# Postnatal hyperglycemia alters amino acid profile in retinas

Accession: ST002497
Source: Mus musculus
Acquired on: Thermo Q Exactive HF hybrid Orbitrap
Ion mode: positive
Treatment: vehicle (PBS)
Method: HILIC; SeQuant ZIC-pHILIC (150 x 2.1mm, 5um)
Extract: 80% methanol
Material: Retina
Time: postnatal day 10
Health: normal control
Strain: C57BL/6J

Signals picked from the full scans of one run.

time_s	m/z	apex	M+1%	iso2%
692	84.0311	4.5e5	-	-
692	148.0284	4.4e5	-	-
692	384.1146	3.4e5	-	-
692	169.0582	3.3e5	-	-
692	648.1193	2.9e5	-	-
692	216.0629	2.1e5	-	-
692	125.0712	1.5e5	-	-
692	147.5676	1.4e5	-	-
692	157.0742	1.1e5	-	-
692	425.0439	8.8e4	-	-
693	127.0728	1.2e5	-	-
693	230.1399	9.7e4	-	-
695	398.0895	1.9e5	-	-
695	258.0752	1.3e5	-	-
697	157.0800	3.9e5	-	-
697	545.1424	1.3e5	-	-
698	361.1824	3.1e5	-	-
698	131.0814	1.1e5	-	-
698	162.1124	1.1e5	-	-
698	149.0306	9.6e4	-	-
698	246.1809	9.5e4	-	-
698	239.1388	8.3e4	-	-
698	147.9298	6.7e4	-	-
700	130.0239	4.4e5	-	-
700	131.0340	2.2e5	-	-
700	295.1132	1.9e5	-	-
700	177.0998	1.3e5	-	-
700	330.1424	8.3e4	-	-
700	147.5631	7.8e4	-	-
701	149.0574	4.1e5	-	-
701	87.0559	2.6e5	-	-
701	315.1423	2.2e5	-	-
701	85.0290	2.0e5	-	-
701	434.1021	1.4e5	-	-
701	89.0555	1.3e5	-	-
701	435.1278	1.2e5	-	-
701	155.0427	1.1e5	-	-
701	227.0335	1.1e5	-	-
701	491.1566	8.4e4	-	-
703	86.0465	4.3e5	-	-
